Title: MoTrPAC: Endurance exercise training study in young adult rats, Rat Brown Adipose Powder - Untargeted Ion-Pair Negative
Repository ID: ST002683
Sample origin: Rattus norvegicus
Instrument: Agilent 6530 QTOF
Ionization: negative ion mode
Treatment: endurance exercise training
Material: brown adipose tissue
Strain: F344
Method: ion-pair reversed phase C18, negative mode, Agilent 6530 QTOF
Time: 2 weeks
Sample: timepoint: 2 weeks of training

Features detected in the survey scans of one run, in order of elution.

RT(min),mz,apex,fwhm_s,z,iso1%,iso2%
2.37,588.211,3.0e3,7,-,-,-
2.37,759.258,2.6e3,7,-,-,-
2.37,188.046,2.5e3,5,-,-,-
2.37,467.143,2.5e3,9,-,-,-
2.37,549.216,2.4e3,7,-,-,-
2.37,688.279,2.4e3,6,-,-,-
2.37,582.179,2.3e3,6,-,-,-
2.37,466.035,2.3e3,17,-,-,-
2.37,446.171,2.2e3,6,-,-,-
2.37,221.085,2.2e3,8,-,-,-
2.37,712.191,2.2e3,8,-,-,-
2.37,741.287,2.1e3,5,-,-,-
2.39,530.199,9.7e3,6,1,26,39
2.39,215.065,9.1e3,9,-,-,-
2.39,583.300,8.8e3,6,1,33,-
2.39,671.322,8.7e3,7,1,29,-
2.39,524.265,8.5e3,7,-,-,-
2.39,454.216,8.4e3,6,-,-,-
2.39,423.083,7.7e3,8,1,25,-
2.39,536.219,7.6e3,7,1,31,43
2.39,595.339,7.1e3,6,1,26,-
2.39,607.292,6.9e3,6,1,33,46
2.39,683.275,6.5e3,7,1,34,41
2.39,465.146,6.2e3,9,-,-,-
2.39,218.111,5.6e3,11,-,-,-
2.39,689.296,5.2e3,7,-,-,-
2.39,606.271,4.8e3,7,-,-,-
2.39,244.066,4.7e3,11,-,-,-
2.39,547.150,4.7e3,10,-,-,-
2.39,588.113,4.5e3,7,-,-,-
2.39,747.307,4.4e3,8,1,69,-
2.39,736.377,4.2e3,5,-,-,-
2.39,677.342,4.2e3,7,-,-,-
2.39,594.135,4.0e3,6,-,-,-
2.39,517.139,3.8e3,11,-,-,-
2.39,599.142,3.7e3,13,1,61,-
2.39,748.416,3.5e3,5,-,-,-
2.39,277.084,3.4e3,8,-,-,-
2.39,754.345,3.4e3,6,-,-,-
2.39,760.367,3.4e3,5,-,-,-
2.39,448.281,2.9e3,4,-,-,-
2.39,601.358,2.8e3,5,-,-,-
2.39,613.311,2.8e3,5,-,-,-
2.39,652.146,2.8e3,8,-,-,-
2.39,818.380,2.7e3,5,-,-,-
2.39,824.399,2.6e3,5,-,-,-
2.39,456.213,2.6e3,5,-,-,-
2.39,681.147,2.6e3,10,-,-,-
2.39,534.212,2.6e3,6,-,-,-
2.39,723.222,2.5e3,5,-,-,-
2.39,312.070,2.5e3,11,-,-,-
2.39,310.151,2.5e3,8,-,-,-
2.39,131.945,2.4e3,19,-,-,-
2.39,317.102,2.4e3,6,-,-,-
2.39,517.244,2.3e3,4,-,-,-
2.39,110.025,2.3e3,12,-,-,-
2.39,695.313,2.3e3,6,-,-,-
2.39,519.042,2.2e3,6,-,-,-
2.39,841.263,2.2e3,6,-,-,-
2.39,767.276,2.2e3,6,-,-,-
2.39,467.050,2.2e3,12,-,-,-
2.39,918.351,2.1e3,4,-,-,-
2.39,382.120,2.1e3,20,-,-,-
2.39,201.906,2.1e3,10,-,-,-
2.39,478.142,2.1e3,10,-,-,-
2.39,782.231,2.1e3,6,-,-,-
2.41,306.051,1.0e4,10,1,16,34
2.41,594.230,1.0e4,9,1,28,-
2.41,99.926,1.0e4,17,-,-,-
2.41,388.053,9.2e3,21,-,-,-
2.41,448.194,8.5e3,5,1,32,42
2.41,612.202,8.0e3,8,1,35,54
2.41,136.108,7.8e3,7,-,-,-
2.41,417.065,7.4e3,9,-,-,-
2.41,371.188,7.3e3,8,-,-,-
2.41,665.304,7.2e3,7,1,34,-
2.41,380.177,7.0e3,7,-,-,-
2.41,114.934,6.7e3,14,-,-,-
2.41,601.270,6.6e3,5,1,33,34
2.41,383.142,6.4e3,7,1,39,38
2.41,576.161,5.9e3,8,1,32,-
2.41,618.222,5.9e3,8,1,29,38
2.41,115.921,5.6e3,13,-,-,-
2.41,694.206,5.2e3,10,1,34,47
2.41,742.396,5.1e3,6,-,-,-
2.41,753.327,4.7e3,7,-,-,-
2.41,453.194,4.7e3,9,-,-,-
2.41,765.279,4.5e3,7,-,-,-
2.41,435.038,3.8e3,8,-,-,-
2.41,295.204,3.7e3,7,-,-,-
2.41,771.300,3.5e3,6,-,-,-
2.41,688.186,3.4e3,7,-,-,-
2.41,606.181,3.4e3,6,-,-,-
2.41,836.352,2.9e3,6,-,-,-
2.41,770.190,2.9e3,8,-,-,-
2.41,847.282,2.8e3,6,-,-,-
2.41,842.372,2.8e3,4,-,-,-
2.41,729.238,2.6e3,6,-,-,-
2.41,741.190,2.5e3,6,-,-,-
2.41,677.249,2.5e3,5,-,-,-
2.41,463.143,2.5e3,6,-,-,-
2.41,352.010,2.5e3,21,-,-,-
2.41,759.349,2.2e3,5,-,-,-
2.41,659.286,2.2e3,6,-,-,-
2.41,199.852,2.1e3,28,-,-,-
2.42,623.133,6.0e3,11,-,-,-
2.42,396.139,5.7e3,10,-,-,-
2.42,617.114,4.7e3,12,-,-,-
2.42,517.041,3.9e3,10,-,-,-
2.42,776.210,3.4e3,9,-,-,-
2.42,303.943,3.0e3,12,-,-,-
2.42,670.215,3.0e3,9,-,-,-
2.42,523.061,2.9e3,7,-,-,-
2.42,535.202,2.7e3,5,-,-,-
2.42,852.193,2.3e3,7,-,-,-
2.42,690.183,2.1e3,7,-,-,-
2.42,718.224,2.1e3,5,-,-,-
2.44,682.253,4.4e3,9,-,-,-
2.44,499.070,4.2e3,12,-,-,-
2.44,699.116,4.1e3,12,-,-,-
2.44,758.236,2.5e3,8,-,-,-
2.44,641.122,2.5e3,10,-,-,-
2.44,647.151,2.3e3,12,-,-,-
2.44,483.140,2.2e3,8,-,-,-
2.44,559.124,2.1e3,11,-,-,-
2.46,132.924,6.1e3,15,-,-,-
2.46,546.041,5.8e3,22,-,-,-
2.46,100.934,4.2e3,15,-,-,-
2.46,464.038,4.1e3,20,-,-,-
2.46,345.992,3.3e3,14,-,-,-
2.46,554.057,3.2e3,24,-,-,-
2.46,548.038,3.0e3,25,-,-,-
2.46,565.145,2.6e3,13,-,-,-
2.46,570.055,2.6e3,8,-,-,-
2.46,412.067,2.4e3,17,-,-,-
2.46,701.112,2.3e3,17,-,-,-
2.46,787.142,2.1e3,19,-,-,-
2.46,471.058,2.1e3,19,-,-,-
2.47,360.999,6.3e3,14,1,34,-
2.47,359.004,5.9e3,8,-,-,-
2.47,472.054,3.7e3,23,-,-,-
2.47,610.072,3.3e3,7,-,-,-
2.47,506.022,3.2e3,22,-,-,-
2.47,588.026,3.0e3,8,-,-,-
2.47,401.052,2.9e3,7,-,-,-
2.47,461.933,2.4e3,7,-,-,-
2.47,427.997,2.3e3,17,-,-,-
2.47,659.098,2.2e3,14,-,-,-
2.49,325.066,6.1e3,10,-,-,-
2.49,628.045,4.7e3,23,-,-,-
2.49,441.008,2.7e3,7,-,-,-
2.49,494.071,2.7e3,23,-,-,-
2.49,488.049,2.4e3,22,-,-,-
2.49,423.029,2.4e3,7,-,-,-
2.49,692.073,2.3e3,7,-,-,-
2.49,449.977,2.3e3,12,-,-,-
2.49,681.974,2.2e3,14,-,-,-
2.51,531.980,2.1e3,16,-,-,-
2.52,392.965,7.2e3,31,1,27,-
2.54,158.939,8.2e3,31,-,-,-
2.54,538.998,7.5e3,16,-,-,-
2.54,400.979,4.5e3,31,-,-,-
2.54,614.923,2.8e3,18,-,-,-
2.54,218.007,2.7e3,25,-,-,-
2.54,632.888,2.4e3,26,-,-,-
2.56,463.012,1.0e4,20,-,-,-
2.56,732.932,3.6e3,16,-,-,-
2.56,494.936,3.2e3,14,-,-,-
2.56,703.003,2.6e3,12,-,-,-
2.56,1038.934,2.4e3,104,-,-,-
2.56,650.930,2.3e3,21,-,-,-
2.56,528.904,2.2e3,20,-,-,-
2.56,740.944,2.2e3,9,-,-,-
2.56,652.925,2.1e3,25,-,-,-
2.56,738.947,2.1e3,7,-,-,-
2.57,556.971,1.0e4,21,1,26,53
2.57,621.001,4.4e3,14,-,-,-
2.57,545.014,4.2e3,16,-,-,-
2.57,387.026,4.1e3,18,-,-,-
2.57,632.956,3.3e3,14,1,39,-
2.57,616.925,3.1e3,14,1,39,-
2.57,534.920,3.1e3,30,-,-,-
2.57,374.926,3.0e3,20,-,-,-
2.57,714.959,2.8e3,15,-,-,-
2.57,627.018,2.5e3,14,-,-,-
2.57,450.922,2.4e3,16,-,-,-
2.57,614.982,2.4e3,14,-,-,-
2.57,644.989,2.3e3,14,-,-,-
2.59,474.968,1.0e4,20,1,19,41
2.59,296.900,4.2e3,18,-,-,-
2.59,720.977,2.7e3,11,-,-,-
2.59,550.951,2.6e3,20,-,-,-
2.59,436.947,2.5e3,37,-,-,-
2.59,536.911,2.3e3,11,-,-,-
2.59,270.942,2.2e3,19,-,-,-
2.61,574.950,5.2e3,27,1,29,74
2.61,505.001,4.4e3,18,-,-,-
2.61,234.865,2.8e3,11,-,-,-
2.61,435.964,2.7e3,18,-,-,-
2.61,478.979,2.7e3,13,-,-,-
